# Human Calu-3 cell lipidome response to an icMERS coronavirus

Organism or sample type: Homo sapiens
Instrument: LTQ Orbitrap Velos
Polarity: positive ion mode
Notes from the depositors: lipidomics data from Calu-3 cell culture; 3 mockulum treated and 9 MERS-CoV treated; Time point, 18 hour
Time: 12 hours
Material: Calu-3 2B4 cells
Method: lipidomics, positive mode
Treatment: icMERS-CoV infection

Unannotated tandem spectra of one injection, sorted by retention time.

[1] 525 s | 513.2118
427.1778: 1.000
341.0968: 0.126
192.9846: 0.084
455.4033: 0.073
279.1154: 0.045
383.1871: 0.044

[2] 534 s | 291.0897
152.9391: 1.000
196.9697: 0.819
120.9677: 0.318
164.9974: 0.216
273.1562: 0.083

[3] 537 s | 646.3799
601.3426: 1.000
529.2680: 0.192
401.2340: 0.122
201.0640: 0.053

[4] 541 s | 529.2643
401.2610: 1.000
511.3053: 0.289
329.1450: 0.259
201.0462: 0.161
311.1816: 0.050
419.2259: 0.048

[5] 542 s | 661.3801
643.3701: 1.000
644.4313: 0.791
652.9797: 0.354
602.4187: 0.301
465.2614: 0.300
549.3140: 0.261
321.2241: 0.247
646.4402: 0.224
617.6019: 0.214
285.0981: 0.206
506.0858: 0.200
561.4476: 0.199
603.5158: 0.171
373.2846: 0.160

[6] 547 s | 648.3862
201.1125: 1.000
202.1155: 0.460
603.3313: 0.262
129.0555: 0.236
403.2241: 0.213
183.1032: 0.207
203.1173: 0.193
402.2198: 0.165
111.0446: 0.154
330.1654: 0.152
184.1042: 0.136
114.9714: 0.122
119.1200: 0.112
475.0142: 0.109

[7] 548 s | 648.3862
603.3442: 1.000
613.3394: 0.223
531.2610: 0.139
602.3785: 0.136
631.3529: 0.095
403.1984: 0.058
402.2217: 0.056
530.2807: 0.052
585.4086: 0.042
201.0160: 0.041

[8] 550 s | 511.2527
401.2361: 1.000
421.2028: 0.754
493.2508: 0.656
439.2365: 0.450
403.2309: 0.336
467.2223: 0.331
311.0624: 0.282
383.3011: 0.216
329.2065: 0.208
465.3137: 0.164
293.1293: 0.160
183.0276: 0.117
201.0704: 0.113
110.9762: 0.062

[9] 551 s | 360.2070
192.1102: 1.000
193.1130: 0.749
191.1069: 0.649
360.2042: 0.217
162.0997: 0.162
161.0961: 0.160
163.1024: 0.095
136.0848: 0.041

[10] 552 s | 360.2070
192.0993: 1.000
193.1208: 0.902
191.1097: 0.625
325.2318: 0.053
162.1014: 0.041

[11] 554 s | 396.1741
229.0804: 1.000
191.1068: 0.542
161.0963: 0.245
135.0805: 0.140
311.1263: 0.041

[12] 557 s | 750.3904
487.2567: 1.000
673.3615: 0.761
301.1210: 0.301
287.0897: 0.286
473.2191: 0.242
615.3981: 0.139
733.4183: 0.075
715.4056: 0.072

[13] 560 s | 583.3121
565.3727: 1.000
401.2519: 0.995
529.2731: 0.573
383.2126: 0.456
455.2679: 0.347
511.3066: 0.311
165.0191: 0.256
329.1710: 0.236
547.3431: 0.215
201.1325: 0.175
255.1382: 0.160
365.1739: 0.153
183.0400: 0.152
437.2896: 0.115

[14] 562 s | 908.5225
873.5771: 1.000
473.3235: 0.146
673.5082: 0.125
801.5016: 0.071
273.1539: 0.055

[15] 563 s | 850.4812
761.4379: 1.000
743.4539: 0.660
833.4161: 0.621
601.3860: 0.407
633.3954: 0.173
725.4699: 0.151
729.4766: 0.124
801.5022: 0.113
815.5980: 0.109
343.2132: 0.107
401.2830: 0.097
561.3623: 0.096
529.2617: 0.095
361.1454: 0.078

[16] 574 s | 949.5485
873.4375: 1.000
661.4225: 0.323
599.5892: 0.218
801.5313: 0.179
754.5854: 0.167
832.3471: 0.138
868.7104: 0.129
914.7139: 0.128
609.0020: 0.123
949.5494: 0.117
891.6930: 0.116
647.4288: 0.111
273.2051: 0.096
906.3055: 0.095

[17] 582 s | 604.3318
494.3431: 1.000
588.3903: 0.998
493.3804: 0.239
587.4000: 0.181
134.9741: 0.157
420.2799: 0.075
135.9942: 0.046

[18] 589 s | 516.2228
499.3015: 1.000
471.2104: 0.297
481.5107: 0.155
453.3907: 0.144
353.2724: 0.065
395.4168: 0.060
391.7534: 0.060
484.4147: 0.055
373.2513: 0.052
451.5216: 0.052
430.1624: 0.050
328.3814: 0.050
128.1260: 0.049
291.2577: 0.044

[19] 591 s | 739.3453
681.4058: 1.000
720.6932: 0.459
704.5705: 0.395
721.5836: 0.318
641.6286: 0.234
730.6987: 0.218
566.4325: 0.202
693.4762: 0.196
323.6725: 0.177
449.1850: 0.151
722.5912: 0.149
515.5106: 0.143
587.9354: 0.143
312.1469: 0.140

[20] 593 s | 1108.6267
1001.6639: 1.000
929.5281: 0.548
1091.5963: 0.444
1019.6560: 0.340
801.5190: 0.284
601.3688: 0.150
947.7303: 0.125
729.4753: 0.110
529.3536: 0.085
401.3526: 0.074
619.4764: 0.073
1073.6542: 0.069
1018.9554: 0.053

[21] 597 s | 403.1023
385.2185: 1.000
386.1122: 0.861
331.2376: 0.346
283.2527: 0.155
203.0794: 0.154
201.1024: 0.149
340.3195: 0.148
358.2876: 0.130
276.2115: 0.120
330.2409: 0.115
384.3741: 0.096
357.0883: 0.095
375.3806: 0.094
394.7930: 0.094

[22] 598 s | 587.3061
387.2461: 1.000
201.0664: 0.668
572.3452: 0.589
441.2722: 0.513
515.3101: 0.312
187.0384: 0.300
419.2602: 0.214
255.1914: 0.160
241.1041: 0.138
569.4631: 0.111
183.1068: 0.094
401.2501: 0.075
529.3494: 0.053
418.2793: 0.045

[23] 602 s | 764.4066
687.4297: 1.000
501.3140: 0.917
487.3005: 0.642
301.1884: 0.552
629.3556: 0.139
315.1931: 0.135
747.2090: 0.121
287.1386: 0.099
615.3731: 0.049

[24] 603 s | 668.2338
207.0655: 1.000
237.0760: 0.683
163.0392: 0.622
193.0497: 0.398
149.0234: 0.194
441.1581: 0.159
341.0653: 0.155
385.0910: 0.145
471.1626: 0.133
373.0948: 0.114
217.0848: 0.110
427.1931: 0.107
423.1978: 0.097
610.2811: 0.067

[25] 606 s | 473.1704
387.2101: 1.000
455.3007: 0.671
415.3966: 0.480
456.4114: 0.429
401.3192: 0.283
405.1531: 0.283
386.2851: 0.219
194.0978: 0.215
273.1943: 0.211
193.0675: 0.186
437.3445: 0.159
255.2171: 0.153
201.1473: 0.142
385.2776: 0.128

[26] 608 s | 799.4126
741.3895: 1.000
591.5360: 0.161
669.4551: 0.151
711.7013: 0.140
614.5978: 0.133
697.5396: 0.112
600.6516: 0.110
739.1951: 0.104
755.1105: 0.102
695.1190: 0.075
714.3231: 0.063
723.2833: 0.057
673.9530: 0.055
427.2781: 0.047

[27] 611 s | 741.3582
651.3514: 1.000
669.3208: 0.585
541.3047: 0.285
697.4001: 0.263
723.4235: 0.244
401.2499: 0.130
451.2851: 0.106
607.3439: 0.080
201.0198: 0.079
705.4058: 0.069
523.2772: 0.063
706.3452: 0.059
323.1733: 0.052
329.1603: 0.043

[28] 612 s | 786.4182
741.3451: 1.000
651.3023: 0.168
669.2841: 0.141
723.3131: 0.043
697.4037: 0.041

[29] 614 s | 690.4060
601.3906: 1.000
673.4153: 0.765
583.3689: 0.573
655.5673: 0.124
672.3270: 0.121
631.3833: 0.117
632.3447: 0.094
413.2376: 0.071
613.4580: 0.068
473.2780: 0.064
401.3790: 0.059
573.4222: 0.055
529.4756: 0.055
357.2161: 0.050

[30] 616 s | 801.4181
742.5639: 1.000
743.4587: 0.853
783.4213: 0.650
784.5402: 0.415
616.5898: 0.284
729.3291: 0.283
741.3199: 0.283
601.4862: 0.275
215.1749: 0.202
655.5304: 0.200
762.9724: 0.197
697.4329: 0.191
652.3686: 0.186
716.0026: 0.180

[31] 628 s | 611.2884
611.2873: 1.000
356.0699: 0.364
221.0851: 0.284
355.0715: 0.255
149.0447: 0.200
285.0114: 0.199
401.9839: 0.171
286.0104: 0.169
266.9993: 0.135
281.0501: 0.134
267.9995: 0.109
282.0521: 0.071
128.9536: 0.067
300.0602: 0.063

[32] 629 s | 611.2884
356.0547: 1.000
355.0967: 0.790
357.0730: 0.225
593.4551: 0.190
551.4990: 0.071
594.3807: 0.059
281.1077: 0.050
221.1577: 0.048
578.2792: 0.048
429.2201: 0.044
371.1895: 0.041

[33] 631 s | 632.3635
615.3157: 1.000
206.9374: 0.204
547.1766: 0.186
162.9405: 0.149
385.0872: 0.082
399.1166: 0.062
529.2841: 0.056
453.2250: 0.044

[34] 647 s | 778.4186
701.4882: 1.000
501.3466: 0.987
515.3685: 0.456
301.1855: 0.415
315.1815: 0.407
761.5079: 0.395
601.4498: 0.140
671.4806: 0.113
689.4105: 0.102
629.4283: 0.073
643.5369: 0.072
593.6481: 0.053

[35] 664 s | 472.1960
385.0919: 1.000
386.0951: 0.898
193.0496: 0.546
342.0685: 0.317
341.0658: 0.306
217.0859: 0.262
149.0237: 0.224
237.0755: 0.162
194.0526: 0.138
261.1124: 0.102
359.0772: 0.100
427.1373: 0.099
403.1031: 0.090
360.0806: 0.089

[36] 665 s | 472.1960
386.1392: 1.000
385.1478: 0.450
455.4150: 0.291
329.2248: 0.196
454.3954: 0.129
387.1960: 0.072
193.0817: 0.061
453.6997: 0.059

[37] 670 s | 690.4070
655.4974: 1.000
673.4033: 0.999
601.3934: 0.716
473.3413: 0.639
287.1544: 0.205
427.3004: 0.190
613.4220: 0.168
255.1672: 0.167
273.1656: 0.162
619.3253: 0.159
455.3501: 0.145
241.1332: 0.110
373.2498: 0.105
401.2822: 0.095

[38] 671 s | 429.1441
343.0713: 1.000
429.1466: 0.391
342.0692: 0.383
361.0822: 0.281
149.0234: 0.247
193.0497: 0.240
194.0530: 0.223
218.0894: 0.194
217.0863: 0.184
195.0553: 0.151
219.0919: 0.151
150.0269: 0.132
341.0655: 0.117
360.0801: 0.107

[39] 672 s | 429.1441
343.0620: 1.000
342.0695: 0.469
429.1472: 0.438
341.0576: 0.188
192.9677: 0.122
193.9504: 0.091
361.1154: 0.070
194.9692: 0.064
318.9034: 0.054

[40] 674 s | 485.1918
319.0211: 1.000
467.2402: 0.194
191.0401: 0.153
468.3767: 0.126
396.3243: 0.060
227.0944: 0.048
324.1438: 0.042

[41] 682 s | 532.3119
515.2927: 1.000
315.1954: 0.669
455.3207: 0.617
461.2788: 0.567
255.1486: 0.490
401.3180: 0.161
201.0126: 0.134
114.9718: 0.119
443.3251: 0.064
513.8395: 0.062

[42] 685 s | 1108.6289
1073.5968: 1.000
673.4346: 0.210
873.5038: 0.189
473.2542: 0.137
1001.5260: 0.095
801.4692: 0.050
601.3539: 0.046

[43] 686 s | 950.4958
687.4028: 1.000
873.5098: 0.798
487.3127: 0.612
673.4270: 0.479
301.1144: 0.345
501.3426: 0.344
815.4645: 0.202
287.1190: 0.157
933.5034: 0.105
801.5527: 0.102
473.2722: 0.081
315.2202: 0.066
915.6331: 0.057
615.5101: 0.043

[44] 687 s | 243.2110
173.1170: 1.000
187.1222: 0.865
159.1128: 0.503
161.1209: 0.450
201.2021: 0.410
215.1481: 0.403
145.0441: 0.313
147.1577: 0.306
225.1970: 0.256
131.0984: 0.233
133.0432: 0.202
226.2056: 0.172
149.0792: 0.163
175.1356: 0.143

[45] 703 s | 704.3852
487.2912: 1.000
627.4086: 0.681
441.2618: 0.596
301.1626: 0.521
241.1020: 0.350
427.2506: 0.256
615.2800: 0.211
287.1262: 0.207
573.3281: 0.193
501.3333: 0.185
687.3572: 0.177
255.0994: 0.170
387.2041: 0.147
633.3391: 0.125

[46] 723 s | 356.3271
338.2485: 1.000
339.2613: 0.360
311.2837: 0.230
233.1600: 0.219
268.0562: 0.178
320.3370: 0.168
318.1818: 0.135
234.1117: 0.122
299.0601: 0.111
257.0637: 0.099
256.1773: 0.096
267.0379: 0.087
276.9683: 0.084
341.1700: 0.081

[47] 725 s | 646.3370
535.2965: 1.000
611.3533: 0.203
419.2795: 0.120
135.0229: 0.073
629.4412: 0.047
601.3989: 0.041

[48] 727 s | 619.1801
533.1921: 1.000
193.0267: 0.774
601.3950: 0.600
385.1429: 0.588
148.9538: 0.485
602.4201: 0.302
235.0700: 0.198
341.1223: 0.195
453.2198: 0.181
261.1122: 0.099
199.0476: 0.084

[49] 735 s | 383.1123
217.0920: 1.000
148.9513: 0.867
297.0551: 0.574

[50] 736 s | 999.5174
941.5744: 1.000
665.3612: 0.258
851.4465: 0.108
869.5192: 0.058

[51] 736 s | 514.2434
496.4371: 1.000
497.4547: 0.533
469.2650: 0.365

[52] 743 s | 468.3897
149.0234: 1.000
383.1129: 0.896
217.0860: 0.556
235.0966: 0.228
297.0393: 0.118
199.0755: 0.069

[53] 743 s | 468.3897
383.0917: 1.000
451.3246: 0.147
235.0333: 0.146
217.0210: 0.086
148.9311: 0.075
296.9877: 0.052

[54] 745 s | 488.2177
471.1916: 1.000
385.1186: 0.674
384.1161: 0.264
149.0235: 0.146
236.1002: 0.115
235.0961: 0.110
150.0268: 0.099
237.1024: 0.089
217.0860: 0.063
218.0893: 0.060
227.0832: 0.058
383.1081: 0.049
151.0283: 0.041

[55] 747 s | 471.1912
149.0235: 1.000
385.1187: 0.918
384.1162: 0.891
471.1921: 0.802
150.0268: 0.524
217.0861: 0.444
218.0894: 0.428
383.1129: 0.232
236.1002: 0.216
235.0967: 0.209
219.0917: 0.153
151.0282: 0.126
237.1023: 0.102
298.0430: 0.087

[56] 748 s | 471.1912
384.1139: 1.000
385.0965: 0.711
383.1370: 0.259
236.0186: 0.133
235.0090: 0.118
148.9259: 0.094
217.0114: 0.067
237.0222: 0.058
217.9876: 0.053
298.0145: 0.048
149.9244: 0.041

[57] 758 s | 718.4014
501.3035: 1.000
641.4389: 0.666
441.2838: 0.486
301.1503: 0.407
255.1188: 0.333
315.1820: 0.282
455.3209: 0.259
387.2547: 0.210
241.1119: 0.166
629.3904: 0.165
587.3701: 0.156
701.5793: 0.153
647.5092: 0.140
515.4220: 0.080

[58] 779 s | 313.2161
253.1373: 1.000
145.1106: 0.337
295.2000: 0.281
241.2085: 0.191
211.1997: 0.166
171.1150: 0.125
207.1022: 0.122
254.1980: 0.097
147.0854: 0.083
281.1871: 0.063
296.2146: 0.055
119.0606: 0.054
161.1439: 0.043
239.2113: 0.042

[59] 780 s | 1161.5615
1002.6300: 1.000
675.3422: 0.660
1074.7244: 0.455
895.5516: 0.452
1117.7278: 0.451
834.5995: 0.385
990.9012: 0.364
1061.5603: 0.333
592.3941: 0.332
689.4274: 0.278
901.5298: 0.271
489.2025: 0.221
875.4110: 0.194
1101.6627: 0.182

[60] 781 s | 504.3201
486.4781: 1.000
448.3316: 0.501
496.0940: 0.334
469.4953: 0.268
427.3263: 0.266
428.3858: 0.264
468.4061: 0.249
248.2135: 0.246
371.3489: 0.242
487.3958: 0.233
356.1775: 0.214
281.1901: 0.188
190.0151: 0.185
301.3105: 0.172

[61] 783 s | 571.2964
326.1857: 1.000
286.1446: 0.932
327.2000: 0.843
285.1433: 0.719
134.9486: 0.698
325.1814: 0.557
287.2036: 0.483
328.2011: 0.475
135.9823: 0.364
329.1849: 0.271
266.1203: 0.256
265.1114: 0.200
267.0994: 0.153
284.2226: 0.114

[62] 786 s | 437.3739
419.3931: 1.000
420.3613: 0.756
402.3768: 0.559
384.3722: 0.105
385.3144: 0.052

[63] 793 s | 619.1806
533.1561: 1.000
192.9527: 0.322
385.0890: 0.230
148.9193: 0.219
601.3776: 0.136
341.0667: 0.129
602.4613: 0.096
198.9845: 0.060
534.1763: 0.045
261.0693: 0.045

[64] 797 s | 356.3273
338.3130: 1.000
339.1825: 0.374
296.1849: 0.288
284.1831: 0.229
268.1432: 0.219
311.1789: 0.196
128.0638: 0.188
283.0984: 0.155
245.1334: 0.152
318.2792: 0.151
286.0509: 0.120
300.2276: 0.110
340.9714: 0.110
270.9544: 0.101

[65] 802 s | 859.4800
674.6827: 1.000
772.6125: 0.767
842.6517: 0.726
660.6302: 0.577
760.7924: 0.526
815.6616: 0.499
841.8068: 0.387
511.1542: 0.347
673.6747: 0.329
801.4564: 0.307
261.1334: 0.291
719.6478: 0.271
637.5295: 0.256
420.0947: 0.255

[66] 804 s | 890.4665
673.4434: 1.000
855.4859: 0.965
801.5029: 0.493
487.2867: 0.474
627.3779: 0.400
473.2991: 0.361
813.4846: 0.316
455.3115: 0.276
655.4146: 0.219
255.1156: 0.211
441.2772: 0.186
873.3680: 0.184
701.3527: 0.158
301.1409: 0.151

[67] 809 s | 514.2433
505.7767: 1.000
497.3337: 0.318
496.4513: 0.295
428.1679: 0.176
469.1718: 0.161
227.1245: 0.149
502.9087: 0.138
429.2207: 0.102
427.2419: 0.100
479.3353: 0.086
478.2446: 0.081
394.4143: 0.065
426.1289: 0.063
471.2763: 0.063

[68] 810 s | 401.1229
201.0993: 1.000
255.1416: 0.393
329.1820: 0.302
383.2538: 0.218
311.1605: 0.102
301.2554: 0.081
183.0559: 0.075
129.0511: 0.059
300.2546: 0.050
235.1672: 0.047

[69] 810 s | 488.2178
471.1917: 1.000
403.1292: 0.434
385.1187: 0.247
402.1263: 0.151
236.1001: 0.145
235.0966: 0.114
237.1023: 0.103
149.0233: 0.082
384.1160: 0.081
218.0894: 0.057
217.0858: 0.052
150.0266: 0.049
401.1233: 0.043
219.0916: 0.041

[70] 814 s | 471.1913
384.1750: 1.000
385.1614: 0.795
383.1775: 0.300
235.0797: 0.258
236.0681: 0.254
402.1860: 0.214
403.1560: 0.213
237.0774: 0.111
401.2933: 0.073
200.0327: 0.056
199.0490: 0.051
435.2053: 0.043
304.1653: 0.041

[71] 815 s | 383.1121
297.0460: 1.000
217.0346: 0.272
148.9732: 0.251
235.0869: 0.110

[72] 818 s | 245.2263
175.0709: 1.000
161.0730: 0.874
189.1119: 0.635
147.0499: 0.586
133.0024: 0.577
163.0523: 0.553
149.0602: 0.474
203.1537: 0.405
217.1290: 0.311
121.0432: 0.285
135.0054: 0.271
123.1224: 0.176
119.0121: 0.175
109.0705: 0.139

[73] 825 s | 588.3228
477.3199: 1.000
571.3877: 0.935
421.2845: 0.877
420.2999: 0.537
553.3601: 0.375
476.3259: 0.350
134.9465: 0.257
419.2947: 0.185
135.9482: 0.154
328.2228: 0.101
191.0648: 0.100
192.0771: 0.094
266.1219: 0.091
267.1355: 0.073

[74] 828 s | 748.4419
662.3538: 1.000
280.3186: 0.204
661.3827: 0.186
576.1740: 0.130
731.6282: 0.112
575.3690: 0.096
650.5444: 0.085
730.6224: 0.083
234.8319: 0.080
263.3233: 0.066
427.1990: 0.060
193.0265: 0.052
704.4127: 0.046
663.3796: 0.042

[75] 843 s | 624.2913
513.2885: 1.000
419.2379: 0.215
134.9518: 0.105
229.0460: 0.098
512.3146: 0.072

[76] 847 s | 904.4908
687.4302: 1.000
827.5737: 0.524
501.3035: 0.430
441.2821: 0.396
487.3036: 0.395
641.3918: 0.377
627.4230: 0.341
301.1478: 0.334
815.4756: 0.251
387.2081: 0.202
255.1100: 0.188
773.4763: 0.176
573.3694: 0.161
241.0928: 0.158

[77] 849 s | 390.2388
306.2440: 1.000
307.2074: 0.177
362.2976: 0.055
223.1192: 0.046

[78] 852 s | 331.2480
313.2408: 1.000
271.3004: 0.817
253.0092: 0.381
275.1103: 0.352
288.3004: 0.330
314.1759: 0.165
299.1936: 0.126
254.9855: 0.118
203.1118: 0.116
247.0290: 0.086
272.2752: 0.084
303.2741: 0.073
289.0675: 0.073
231.1985: 0.064

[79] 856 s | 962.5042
777.4037: 1.000
493.2331: 0.851
945.3781: 0.228
209.0721: 0.075

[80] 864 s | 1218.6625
1201.7067: 1.000
1129.6567: 0.193
1001.6389: 0.103
801.5150: 0.096
601.4191: 0.082
729.4674: 0.057
929.5258: 0.050
401.2493: 0.047
1183.7106: 0.044

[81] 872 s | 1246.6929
1201.6991: 1.000
1001.5912: 0.320
801.4863: 0.309
601.4056: 0.295
1129.7052: 0.262
401.2376: 0.246
729.4523: 0.221
529.3458: 0.159
929.5482: 0.155
1111.6967: 0.105
1183.6494: 0.077
583.4124: 0.075
783.4877: 0.073
911.5134: 0.061

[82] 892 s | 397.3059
379.3834: 1.000
380.3985: 0.664
337.4029: 0.366
339.3418: 0.361
351.4209: 0.259
169.1387: 0.222
361.4484: 0.195
255.1225: 0.171
297.1130: 0.150
271.2383: 0.139
354.3238: 0.136
338.2319: 0.131
135.0717: 0.130
159.0983: 0.123

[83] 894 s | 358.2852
341.2730: 1.000
229.1343: 0.811
228.1170: 0.648
227.1352: 0.213

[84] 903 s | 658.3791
441.2432: 1.000
641.3832: 0.777
587.2729: 0.412
387.2056: 0.376
241.0737: 0.342
255.0984: 0.325
515.2427: 0.291
569.2916: 0.186
227.1197: 0.144
186.9857: 0.096
533.2852: 0.091
201.0066: 0.091

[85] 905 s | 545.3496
527.5413: 1.000
528.5446: 0.985
404.0299: 0.165
266.1613: 0.120
538.7722: 0.098
475.0680: 0.089
307.3199: 0.087
363.3201: 0.081
163.0915: 0.080
334.2478: 0.077
425.3770: 0.077
469.3930: 0.073
400.2813: 0.069
343.4167: 0.066

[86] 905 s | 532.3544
375.1725: 1.000
431.2350: 0.870
487.2977: 0.307
532.3549: 0.056
319.1100: 0.044

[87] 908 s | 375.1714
319.1096: 1.000
375.1725: 0.618
263.0471: 0.455

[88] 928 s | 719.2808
701.9124: 1.000
610.8236: 0.305
608.9543: 0.152
674.8991: 0.114
602.0048: 0.074
600.3824: 0.070
593.4374: 0.054
683.9554: 0.051
427.4146: 0.050

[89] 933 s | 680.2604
662.6661: 1.000
663.4480: 0.770
671.5612: 0.186
635.5966: 0.048
649.6247: 0.043

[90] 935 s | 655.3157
599.2536: 1.000
543.1912: 0.942
369.1829: 0.396
655.3154: 0.331
313.1202: 0.222
487.1290: 0.108
283.1095: 0.083
181.0263: 0.075

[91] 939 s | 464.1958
447.2067: 1.000
408.1688: 0.227
407.2313: 0.048
